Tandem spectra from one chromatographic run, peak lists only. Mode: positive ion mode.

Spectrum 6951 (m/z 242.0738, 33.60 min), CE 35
88.0935 / 36, 102.1060 / 25, 171.0549 / 18, 176.0622 / 24, 178.1895 / 28, 189.9936 / 28, 194.1627 / 29, 196.1513 / 27, 198.0582 / 29, 199.2056 / 39, 201.0673 / 66, 204.0540 / 42, 206.0357 / 31, 214.1331 / 42, 219.0950 / 30, 224.1890 / 100, 230.2128 / 21, 232.9747 / 27

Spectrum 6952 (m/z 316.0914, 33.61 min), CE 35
242.2682 / 11, 250.2681 / 7, 262.3182 / 3, 280.3097 / 29, 298.3312 / 100

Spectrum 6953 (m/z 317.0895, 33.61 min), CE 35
242.2375 / 13, 262.2585 / 5, 280.3172 / 30, 281.2612 / 6, 298.2791 / 100

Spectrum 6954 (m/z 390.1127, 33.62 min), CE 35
148.9818 / 7, 285.8193 / 13, 297.3656 / 12, 298.0212 / 10, 307.8812 / 100, 316.7935 / 18, 322.2312 / 16, 328.3099 / 7, 333.4049 / 8, 344.1656 / 26, 346.1777 / 10, 348.9456 / 10, 357.4138 / 7, 370.0831 / 7, 372.0812 / 44, 372.6883 / 9, 376.0932 / 12, 376.8111 / 7

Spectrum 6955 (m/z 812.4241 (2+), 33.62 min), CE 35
666.2587 / 9, 667.0843 / 11, 680.2351 / 25, 680.8516 / 37, 681.5327 / 18, 723.5813 / 17, 736.7589 / 51, 737.3607 / 100, 737.9945 / 38, 789.1093 / 33, 794.1626 / 12, 802.6306 / 11, 1066.4836 / 7, 1067.4968 / 8, 1165.5295 / 13, 1166.5701 / 18, 1167.5811 / 6, 1223.5710 / 8

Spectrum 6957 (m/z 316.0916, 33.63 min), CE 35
280.3045 / 33, 298.3026 / 100

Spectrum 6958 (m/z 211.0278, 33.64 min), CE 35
127.1224 / 6, 155.0146 / 3, 165.0838 / 9, 167.0250 / 10, 169.2168 / 5, 175.0676 / 8, 183.0042 / 10, 190.0119 / 22, 192.1953 / 11, 193.1710 / 21, 195.0260 / 100, 197.0010 / 6

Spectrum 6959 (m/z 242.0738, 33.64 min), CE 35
84.9844 / 9, 115.9390 / 12, 140.0809 / 12, 169.1281 / 15, 175.8031 / 9, 179.9083 / 9, 194.0067 / 8, 199.1285 / 27, 201.0018 / 56, 204.1001 / 32, 205.1152 / 10, 206.1310 / 13, 210.8580 / 9, 213.9831 / 21, 221.0618 / 9, 223.1275 / 23, 224.2101 / 100, 227.1968 / 18

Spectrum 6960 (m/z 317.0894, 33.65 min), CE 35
242.2678 / 10, 250.3157 / 8, 262.3222 / 4, 280.2636 / 33, 281.3458 / 6, 298.2814 / 100, 299.3581 / 21

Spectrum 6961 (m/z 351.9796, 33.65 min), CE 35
195.1521 / 7, 239.1098 / 9, 281.0966 / 17, 293.1352 / 18, 294.0601 / 12, 295.8185 / 17, 305.7336 / 37, 309.3004 / 22, 311.1983 / 20, 315.2976 / 8, 320.9946 / 10, 323.2144 / 12, 324.2218 / 25, 328.8618 / 10, 333.1254 / 74, 334.2060 / 25, 335.9234 / 100, 336.9437 / 91

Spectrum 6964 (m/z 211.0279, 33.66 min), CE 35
141.0875 / 7, 169.1812 / 6, 175.0961 / 4, 182.0526 / 9, 183.1549 / 6, 184.9439 / 4, 190.1599 / 18, 193.0814 / 8, 195.0126 / 100, 197.0999 / 13

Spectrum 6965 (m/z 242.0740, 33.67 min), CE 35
116.0807 / 23, 124.1480 / 8, 167.2102 / 14, 168.1363 / 13, 169.1111 / 10, 177.9547 / 8, 196.9837 / 13, 200.0270 / 19, 201.1175 / 100, 203.9610 / 38, 206.1177 / 17, 209.1415 / 10, 214.2334 / 31, 221.1077 / 53, 221.7536 / 16, 224.1286 / 91, 224.9740 / 17, 228.1547 / 12

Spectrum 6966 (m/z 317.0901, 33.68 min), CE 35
212.2672 / 14, 242.2774 / 11, 250.3154 / 9, 280.2816 / 31, 281.3333 / 7, 298.2733 / 100, 299.3599 / 24

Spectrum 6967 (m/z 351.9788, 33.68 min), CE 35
133.0203 / 8, 147.1292 / 9, 216.9708 / 9, 253.0690 / 10, 267.2296 / 11, 281.9058 / 12, 291.1828 / 11, 296.1230 / 11, 307.0812 / 9, 311.0738 / 22, 323.9784 / 21, 327.1362 / 8, 328.7508 / 16, 333.2484 / 58, 334.1791 / 37, 335.9294 / 81, 337.0576 / 100, 341.8709 / 9

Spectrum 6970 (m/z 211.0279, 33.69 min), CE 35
133.1336 / 5, 137.0875 / 6, 140.0505 / 5, 147.1568 / 3, 150.9548 / 3, 166.9150 / 12, 169.0929 / 12, 182.1581 / 13, 183.2043 / 8, 192.9075 / 26, 194.1125 / 4, 195.0124 / 100, 196.0862 / 7, 196.8875 / 19, 199.0947 / 6, 201.9233 / 6

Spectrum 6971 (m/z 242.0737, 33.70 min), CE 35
157.1718 / 16, 158.0717 / 19, 170.9650 / 14, 175.8278 / 15, 177.8971 / 19, 186.0853 / 15, 201.1075 / 92, 203.9239 / 27, 206.1209 / 13, 209.2369 / 33, 213.1558 / 27, 213.8204 / 24, 220.0975 / 19, 224.0595 / 100, 226.1958 / 10, 229.2171 / 25, 232.7773 / 20, 234.8417 / 25

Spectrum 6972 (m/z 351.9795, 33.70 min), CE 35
131.1450 / 14, 240.0708 / 9, 267.2879 / 9, 275.2273 / 10, 280.7689 / 17, 296.0784 / 12, 305.2822 / 16, 306.1304 / 12, 309.0812 / 28, 311.2440 / 27, 323.9250 / 36, 331.2667 / 14, 333.1759 / 54, 334.1677 / 23, 336.1169 / 76, 337.0789 / 100, 340.3137 / 14, 350.0475 / 9

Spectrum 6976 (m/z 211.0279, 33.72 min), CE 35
123.0951 / 4, 126.0413 / 5, 137.0954 / 4, 138.1521 / 3, 147.0258 / 3, 182.0180 / 4, 183.1538 / 12, 190.0577 / 19, 191.0587 / 6, 193.9111 / 14, 195.1020 / 100, 196.1179 / 3, 197.0015 / 11, 198.9639 / 6

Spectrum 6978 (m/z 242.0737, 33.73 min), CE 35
102.1188 / 23, 115.9670 / 16, 150.0164 / 19, 166.1787 / 17, 175.7927 / 20, 181.9453 / 19, 188.1692 / 48, 192.2258 / 29, 200.1454 / 28, 201.1022 / 100, 204.1632 / 19, 206.1311 / 43, 208.9005 / 31, 210.7975 / 29, 219.1144 / 22, 221.1508 / 26, 221.8049 / 19, 224.1613 / 74

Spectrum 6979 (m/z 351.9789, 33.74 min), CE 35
247.0897 / 10, 281.1809 / 9, 282.0432 / 12, 296.2137 / 15, 297.7402 / 11, 305.0913 / 8, 305.9395 / 22, 307.2520 / 30, 311.2234 / 34, 315.3091 / 16, 320.8532 / 13, 323.8846 / 38, 324.9928 / 13, 325.9243 / 13, 333.1906 / 65, 334.1668 / 33, 336.0239 / 74, 337.0722 / 100

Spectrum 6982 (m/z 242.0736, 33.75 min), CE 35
96.1188 / 12, 130.1720 / 17, 167.0512 / 13, 168.0684 / 30, 186.1342 / 42, 200.0335 / 40, 200.9767 / 80, 202.1603 / 15, 203.9943 / 13, 205.8493 / 29, 209.1899 / 17, 214.1239 / 32, 222.8978 / 17, 224.1053 / 100, 224.9928 / 28, 227.0021 / 23, 229.1272 / 14, 234.0997 / 14

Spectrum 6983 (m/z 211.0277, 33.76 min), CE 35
111.1305 / 3, 125.0944 / 3, 127.0040 / 3, 167.0931 / 7, 182.1870 / 11, 189.9787 / 16, 193.2257 / 13, 195.0407 / 100, 197.0596 / 16, 198.8900 / 10, 202.2527 / 4, 203.0843 / 6

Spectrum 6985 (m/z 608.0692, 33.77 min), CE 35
350.0865 / 5, 353.0994 / 6, 363.1962 / 8, 367.7319 / 7, 395.2317 / 100, 396.2171 / 28, 426.9913 / 8, 441.9462 / 48, 448.2929 / 3, 561.0314 / 10, 575.2418 / 4, 575.9782 / 9, 577.0500 / 5, 589.3572 / 8, 590.0503 / 54, 592.0148 / 14

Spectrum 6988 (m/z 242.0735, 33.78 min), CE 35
102.0764 / 15, 135.1524 / 25, 157.1237 / 17, 168.0669 / 13, 177.9700 / 28, 194.1965 / 20, 198.2230 / 16, 201.1500 / 100, 204.0950 / 47, 209.0654 / 18, 210.1609 / 13, 213.1931 / 18, 214.1752 / 18, 219.1013 / 14, 220.7612 / 15, 223.0442 / 14, 224.2075 / 69, 228.7405 / 17

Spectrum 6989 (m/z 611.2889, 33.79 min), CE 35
195.0829 / 14, 196.1499 / 7, 236.1518 / 6, 365.3145 / 6, 366.2210 / 12, 368.2737 / 7, 369.2334 / 10, 397.2207 / 44, 398.2510 / 100, 399.2812 / 14, 436.2427 / 9, 437.1355 / 13, 448.2203 / 46, 449.2358 / 95, 450.3038 / 18, 578.2867 / 31, 579.3234 / 10, 593.2523 / 6

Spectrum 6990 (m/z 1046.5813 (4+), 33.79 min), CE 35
727.3655 / 14, 736.5719 / 41, 779.4911 / 15, 827.0297 / 26, 871.5305 / 18, 992.0529 / 70, 996.6777 / 58, 1149.1360 / 50, 1178.3799 / 19, 1220.8367 / 15, 1228.2445 / 29, 1247.6808 / 18, 1251.4564 / 17, 1256.1226 / 29, 1257.4065 / 27, 1313.3646 / 21, 1328.3278 / 100, 1357.0612 / 21

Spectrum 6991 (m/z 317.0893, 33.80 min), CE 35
212.2089 / 12, 242.2957 / 8, 250.2679 / 9, 251.2400 / 4, 262.2916 / 5, 280.3088 / 31, 298.2762 / 100, 299.3427 / 21

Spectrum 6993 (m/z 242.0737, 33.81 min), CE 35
113.1358 / 20, 114.0788 / 12, 157.1284 / 42, 170.1741 / 11, 176.0576 / 14, 177.0950 / 19, 190.0132 / 15, 201.0656 / 100, 203.9631 / 36, 205.0880 / 11, 206.2087 / 27, 207.1232 / 62, 209.0702 / 50, 210.2299 / 43, 214.1613 / 73, 224.2495 / 89, 225.1499 / 90, 232.7373 / 17

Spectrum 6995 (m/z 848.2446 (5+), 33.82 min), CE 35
730.2707 / 4, 758.3287 / 6, 759.1424 / 6, 804.6494 / 3, 808.3243 / 57, 815.1143 / 4, 871.7322 / 3, 907.1040 / 3, 907.7183 / 6, 957.8953 / 5, 1005.5690 / 10, 1010.0442 / 100, 1014.2625 / 5

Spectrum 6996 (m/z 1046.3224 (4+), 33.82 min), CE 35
551.5397 / 43, 605.9211 / 65, 713.8193 / 42, 727.8232 / 100, 801.2136 / 61, 818.7118 / 22, 825.6481 / 65, 897.6981 / 31, 974.2056 / 55, 981.6458 / 19, 985.9974 / 32, 992.5229 / 89, 1017.9814 / 42, 1027.9971 / 91, 1030.5811 / 25, 1233.1577 / 38, 1328.6348 / 55, 1742.2161 / 18

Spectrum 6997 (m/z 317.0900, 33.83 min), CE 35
212.2205 / 13, 250.2947 / 9, 280.2535 / 30, 281.3381 / 8, 298.2877 / 100, 299.2894 / 21

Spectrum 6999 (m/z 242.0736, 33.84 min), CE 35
154.1529 / 29, 156.2018 / 13, 157.1521 / 27, 167.1496 / 14, 168.0432 / 17, 186.0583 / 14, 190.0527 / 15, 192.1240 / 24, 194.2256 / 27, 199.2467 / 16, 200.1585 / 61, 200.9745 / 81, 204.0389 / 100, 206.0323 / 32, 208.0675 / 12, 214.2276 / 15, 219.8475 / 49, 224.2276 / 81

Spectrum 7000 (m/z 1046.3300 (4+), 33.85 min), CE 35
580.1649 / 26, 654.0850 / 14, 772.1953 / 24, 826.8201 / 18, 892.7323 / 34, 936.6317 / 26, 957.3983 / 40, 992.0225 / 100, 992.8207 / 23, 996.3173 / 17, 1037.3435 / 25, 1220.8431 / 48, 1233.8479 / 26, 1247.3584 / 36, 1248.2971 / 18, 1256.7766 / 55, 1328.4728 / 24, 1404.9457 / 14

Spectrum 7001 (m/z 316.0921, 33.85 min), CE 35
250.2458 / 7, 262.2221 / 4, 280.2567 / 34, 298.3263 / 100

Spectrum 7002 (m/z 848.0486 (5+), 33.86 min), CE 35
708.4352 / 3, 742.0599 / 3, 758.5820 / 12, 803.4244 / 3, 804.6497 / 3, 808.2532 / 68, 815.0838 / 3, 832.1240 / 4, 906.9900 / 3, 907.7924 / 8, 957.6260 / 4, 1005.4478 / 9, 1009.4045 / 8, 1010.0740 / 100, 1013.8409 / 4, 1055.5082 / 4

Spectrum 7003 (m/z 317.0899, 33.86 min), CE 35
212.2380 / 11, 242.2820 / 10, 250.2753 / 6, 280.2896 / 34, 298.3318 / 100, 299.3286 / 21

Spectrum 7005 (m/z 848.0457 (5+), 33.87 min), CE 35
758.6057 / 7, 804.5866 / 6, 808.1417 / 55, 809.0226 / 3, 907.1761 / 6, 916.8928 / 3, 957.5364 / 3, 1005.4173 / 8, 1009.9988 / 100, 1014.3128 / 5

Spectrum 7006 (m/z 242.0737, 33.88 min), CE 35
79.0413 / 13, 147.1250 / 11, 158.1016 / 18, 190.1166 / 10, 196.1677 / 22, 198.0429 / 9, 199.0011 / 21, 199.9583 / 24, 201.0050 / 77, 204.0236 / 48, 206.1307 / 20, 210.1885 / 13, 221.1111 / 13, 224.1130 / 100, 225.8326 / 16, 227.1821 / 10, 228.2683 / 18, 230.1109 / 13

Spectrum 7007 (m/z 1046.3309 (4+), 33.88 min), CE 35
668.6995 / 18, 736.0747 / 31, 917.8245 / 16, 936.9650 / 28, 992.1375 / 68, 996.2712 / 100, 997.0964 / 32, 1014.5881 / 16, 1015.2458 / 21, 1138.1077 / 18, 1148.7539 / 27, 1177.0072 / 25, 1232.7094 / 18, 1247.3330 / 22, 1256.7343 / 25, 1322.3593 / 67, 1323.1901 / 19, 1460.4869 / 20

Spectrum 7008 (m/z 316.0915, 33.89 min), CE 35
95.1312 / 4, 242.2897 / 54, 250.2764 / 31, 254.3094 / 7, 261.0614 / 8, 273.2484 / 6, 280.2615 / 100, 297.1833 / 11

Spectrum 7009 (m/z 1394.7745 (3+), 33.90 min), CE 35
1322.4102 / 5, 1328.3596 / 100, 1805.4773 / 5, 1806.2526 / 11, 1849.3234 / 5

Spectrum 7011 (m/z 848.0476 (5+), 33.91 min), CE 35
730.0602 / 3, 758.4608 / 9, 803.5042 / 3, 804.6036 / 3, 808.1290 / 48, 808.8220 / 3, 815.0099 / 5, 871.5169 / 4, 907.3129 / 11, 938.4492 / 4, 957.6401 / 5, 1005.2031 / 11, 1009.3516 / 8, 1010.0143 / 100, 1013.9191 / 3, 1055.3567 / 4

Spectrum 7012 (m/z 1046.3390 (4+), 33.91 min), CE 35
718.2152 / 17, 727.8863 / 21, 793.1267 / 17, 831.9875 / 21, 954.8127 / 23, 991.8721 / 63, 996.5160 / 54, 1028.1659 / 19, 1030.4077 / 20, 1038.9233 / 16, 1148.5763 / 17, 1204.4841 / 30, 1212.3408 / 35, 1246.9359 / 22, 1256.3954 / 38, 1312.7719 / 18, 1328.1947 / 100, 1329.0048 / 21

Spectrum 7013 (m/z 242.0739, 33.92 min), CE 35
79.1153 / 23, 109.0973 / 27, 125.1532 / 21, 150.0855 / 16, 158.1388 / 25, 185.0472 / 16, 196.1759 / 25, 197.9912 / 27, 200.9919 / 100, 204.0853 / 79, 209.1486 / 27, 213.0463 / 40, 214.0416 / 96, 221.8449 / 35, 224.1230 / 71, 227.9837 / 45, 229.7573 / 53, 233.0363 / 17

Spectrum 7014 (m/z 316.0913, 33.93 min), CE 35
242.2749 / 16, 280.2733 / 51, 298.2770 / 100

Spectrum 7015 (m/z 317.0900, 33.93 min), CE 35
242.2795 / 14, 251.2838 / 4, 262.2910 / 6, 280.2966 / 56, 281.3325 / 11, 298.2794 / 100, 299.2838 / 24

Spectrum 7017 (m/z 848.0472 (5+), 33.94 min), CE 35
758.6335 / 9, 808.3170 / 50, 815.2537 / 4, 871.7294 / 3, 907.2341 / 6, 957.6321 / 3, 1005.5804 / 7, 1010.0967 / 100

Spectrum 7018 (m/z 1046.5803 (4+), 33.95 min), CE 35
727.2609 / 19, 972.2222 / 30, 988.1392 / 17, 991.8743 / 100, 992.6229 / 41, 996.2856 / 88, 997.1832 / 59, 1006.1218 / 16, 1029.6638 / 17, 1063.6309 / 16, 1198.1654 / 16, 1204.3906 / 53, 1233.5851 / 15, 1256.6768 / 24, 1277.6809 / 16, 1323.2421 / 15, 1328.2762 / 63, 1404.1937 / 17

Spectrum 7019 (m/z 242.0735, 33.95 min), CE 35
158.1101 / 16, 167.9991 / 14, 180.1267 / 12, 181.9512 / 32, 184.1711 / 17, 194.1134 / 16, 196.1196 / 34, 198.1423 / 40, 201.0287 / 100, 203.8480 / 44, 209.0740 / 16, 213.0220 / 45, 214.1316 / 42, 221.0036 / 26, 224.2018 / 72, 225.2024 / 12, 230.9833 / 14, 233.0850 / 14

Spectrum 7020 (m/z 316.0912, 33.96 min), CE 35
242.2471 / 7, 280.2489 / 64, 298.3495 / 100

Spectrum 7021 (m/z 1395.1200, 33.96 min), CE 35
1322.2583 / 4, 1328.3391 / 100

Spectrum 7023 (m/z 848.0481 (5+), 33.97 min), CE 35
758.6760 / 10, 808.2755 / 69, 809.6036 / 4, 815.2770 / 3, 907.3902 / 11, 958.1625 / 4, 1005.6739 / 9, 1010.0805 / 100, 1013.9707 / 3

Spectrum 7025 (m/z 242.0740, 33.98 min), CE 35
113.9187 / 24, 135.1267 / 14, 141.1516 / 14, 148.1715 / 34, 158.1594 / 16, 163.0606 / 15, 166.9871 / 23, 168.1141 / 27, 194.1751 / 19, 197.2384 / 21, 200.9191 / 100, 204.0166 / 29, 206.1156 / 86, 214.0850 / 51, 224.1205 / 65, 225.0150 / 28, 234.0965 / 23, 235.1160 / 37

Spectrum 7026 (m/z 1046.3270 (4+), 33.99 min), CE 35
606.7893 / 26, 881.2955 / 26, 947.6831 / 33, 959.1405 / 38, 989.6321 / 72, 996.5446 / 31, 1014.8806 / 27, 1017.2605 / 38, 1022.5002 / 45, 1028.6210 / 25, 1120.2505 / 32, 1187.8813 / 63, 1203.9938 / 38, 1220.6250 / 34, 1256.0938 / 54, 1257.0033 / 84, 1328.3783 / 100, 1983.9442 / 51

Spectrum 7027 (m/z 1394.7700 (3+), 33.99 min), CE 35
1322.3035 / 7, 1328.1880 / 100, 1329.6895 / 3, 1805.3508 / 3, 1806.0105 / 10, 1849.4709 / 5, 1991.9250 / 4

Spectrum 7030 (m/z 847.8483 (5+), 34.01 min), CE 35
742.2060 / 3, 758.5837 / 10, 759.7380 / 3, 803.5053 / 4, 808.2913 / 56, 815.1437 / 5, 832.2418 / 3, 907.6340 / 6, 926.5401 / 4, 957.5016 / 4, 1005.4385 / 7, 1010.0281 / 100, 1015.8360 / 3, 1204.4015 / 3

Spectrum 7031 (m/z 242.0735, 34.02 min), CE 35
87.9492 / 19, 109.1446 / 9, 185.1507 / 11, 195.9328 / 10, 199.7852 / 16, 201.0523 / 33, 204.0211 / 17, 206.0477 / 53, 209.0939 / 15, 213.1113 / 12, 214.1247 / 15, 219.0134 / 12, 223.0700 / 12, 224.1571 / 100, 229.1120 / 11, 233.1172 / 11, 234.2000 / 13, 235.0025 / 9

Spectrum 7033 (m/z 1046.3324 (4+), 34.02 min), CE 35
832.7806 / 15, 871.5881 / 17, 896.8005 / 16, 916.0062 / 24, 920.3766 / 24, 943.6395 / 14, 957.3510 / 14, 991.9634 / 100, 992.6561 / 34, 996.8458 / 51, 1013.9556 / 16, 1078.6870 / 14, 1178.1401 / 18, 1234.2645 / 17, 1256.6565 / 61, 1322.4589 / 20, 1328.7545 / 19, 1977.0046 / 16

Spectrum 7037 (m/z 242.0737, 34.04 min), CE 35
116.0984 / 21, 129.9994 / 20, 172.1145 / 8, 183.1716 / 11, 190.2134 / 11, 194.1597 / 9, 195.9144 / 19, 201.0561 / 34, 204.1297 / 56, 206.1576 / 34, 212.0954 / 23, 214.2341 / 8, 218.9250 / 24, 221.1242 / 11, 222.1368 / 28, 224.0773 / 100, 224.8324 / 10, 233.7482 / 29

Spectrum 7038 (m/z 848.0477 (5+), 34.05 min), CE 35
758.3995 / 9, 759.1822 / 6, 808.2574 / 51, 907.0374 / 4, 907.7478 / 7, 957.7554 / 5, 1005.5195 / 9, 1010.0244 / 100, 1014.0884 / 5

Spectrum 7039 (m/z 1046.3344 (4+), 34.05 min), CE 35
413.9746 / 34, 555.9399 / 24, 644.6923 / 28, 670.7903 / 27, 808.9235 / 48, 907.3510 / 48, 931.0475 / 25, 933.9943 / 54, 987.2756 / 53, 992.1833 / 95, 996.6108 / 100, 1014.5679 / 43, 1103.0302 / 32, 1112.0753 / 63, 1148.6666 / 23, 1204.1707 / 39, 1257.2957 / 27, 1328.0670 / 63

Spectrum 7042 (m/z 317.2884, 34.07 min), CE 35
137.1794 / 3, 226.9245 / 8, 263.2292 / 8, 264.2832 / 4, 280.3432 / 43, 281.3325 / 80, 298.2876 / 63, 299.2924 / 100

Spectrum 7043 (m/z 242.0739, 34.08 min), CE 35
102.1278 / 14, 107.0070 / 7, 114.1295 / 17, 157.1488 / 7, 182.1622 / 11, 190.1918 / 9, 196.1913 / 6, 199.1602 / 21, 200.1221 / 15, 201.0046 / 41, 204.0616 / 19, 204.7893 / 7, 206.0322 / 32, 209.0993 / 40, 211.8290 / 15, 213.1079 / 18, 224.0532 / 100, 234.1744 / 17

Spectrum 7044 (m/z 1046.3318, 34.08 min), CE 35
461.5087 / 12, 607.5847 / 20, 679.3043 / 5, 707.4368 / 17, 722.8276 / 14, 806.8352 / 6, 877.9340 / 11, 879.1454 / 16, 943.8550 / 5, 990.2380 / 9, 991.5695 / 73, 992.3202 / 100, 996.8250 / 33, 1002.6506 / 10, 1010.7374 / 14, 1016.1350 / 23, 1016.9054 / 16

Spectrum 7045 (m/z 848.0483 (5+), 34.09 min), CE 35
758.5433 / 14, 808.3019 / 73, 907.0978 / 5, 927.2776 / 4, 950.4018 / 3, 957.7894 / 6, 1005.6901 / 11, 1009.6131 / 22, 1010.2182 / 100, 1014.2173 / 5, 1062.1561 / 4, 1248.1437 / 3, 1261.6523 / 4

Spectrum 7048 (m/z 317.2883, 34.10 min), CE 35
226.8861 / 8, 251.2855 / 3, 264.3229 / 4, 280.2431 / 61, 281.2815 / 56, 298.2654 / 100, 299.2534 / 74

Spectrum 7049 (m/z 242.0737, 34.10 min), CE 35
88.0117 / 13, 95.1245 / 7, 102.1131 / 7, 115.9697 / 7, 168.1536 / 6, 186.1240 / 7, 196.2357 / 6, 197.0509 / 5, 197.8300 / 13, 201.0071 / 34, 204.0452 / 10, 206.0030 / 6, 208.9772 / 7, 213.0086 / 8, 214.0482 / 6, 218.9571 / 5, 224.1143 / 100, 232.8784 / 25

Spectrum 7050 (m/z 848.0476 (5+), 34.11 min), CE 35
758.3294 / 7, 759.1465 / 8, 808.1693 / 59, 809.1697 / 3, 814.8672 / 4, 815.6006 / 4, 907.3736 / 10, 926.8623 / 4, 957.4626 / 5, 1002.2508 / 3, 1005.3934 / 9, 1009.9282 / 100, 1010.9647 / 6

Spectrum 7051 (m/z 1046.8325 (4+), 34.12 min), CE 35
871.5668 / 20, 873.0958 / 21, 907.0698 / 28, 992.3315 / 100, 996.9775 / 16, 1015.7112 / 15, 1078.5258 / 14, 1140.2809 / 19, 1185.6455 / 15, 1199.2341 / 14, 1211.7864 / 18, 1220.6781 / 21, 1247.4701 / 15, 1256.7825 / 64, 1271.7245 / 24, 1348.3431 / 15, 1398.6431 / 21, 1470.0582 / 23

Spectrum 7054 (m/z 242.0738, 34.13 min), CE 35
145.1737 / 5, 169.0587 / 5, 189.1942 / 9, 193.9981 / 13, 196.0460 / 6, 197.2291 / 5, 200.7708 / 22, 204.0877 / 11, 206.0630 / 10, 209.1376 / 11, 211.2683 / 4, 212.0127 / 14, 214.1739 / 5, 219.1142 / 12, 221.9195 / 5, 224.0926 / 100, 224.9567 / 7, 230.0424 / 4

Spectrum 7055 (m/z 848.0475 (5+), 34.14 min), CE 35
758.7545 / 12, 759.7850 / 4, 804.7558 / 4, 808.2870 / 55, 814.9240 / 4, 831.7964 / 4, 907.2796 / 7, 957.7247 / 5, 1005.4597 / 9, 1010.0410 / 100

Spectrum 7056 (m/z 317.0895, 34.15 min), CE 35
226.7474 / 8, 245.2890 / 5, 251.1878 / 3, 262.2419 / 7, 263.3214 / 6, 280.2717 / 66, 298.2721 / 100, 299.3056 / 21

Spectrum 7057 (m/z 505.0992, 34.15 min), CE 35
283.0758 / 7, 473.0860 / 100, 487.0435 / 37, 488.9263 / 57

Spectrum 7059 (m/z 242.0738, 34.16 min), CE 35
133.0377 / 7, 143.1556 / 8, 154.1797 / 6, 155.9629 / 9, 162.0284 / 9, 166.2070 / 10, 176.0256 / 7, 185.1015 / 19, 194.0385 / 9, 200.9050 / 30, 204.1043 / 10, 206.0211 / 19, 207.1950 / 12, 212.1665 / 10, 214.0999 / 25, 221.2825 / 42, 224.1141 / 100, 226.0179 / 17

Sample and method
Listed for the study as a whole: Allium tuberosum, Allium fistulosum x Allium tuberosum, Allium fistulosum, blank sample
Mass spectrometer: LTQ-FT (Thermo Fisher Scientific)
Sample: organism: Allium fistulosum; tissue: leaf; cultivar: Nissatonegi
Title: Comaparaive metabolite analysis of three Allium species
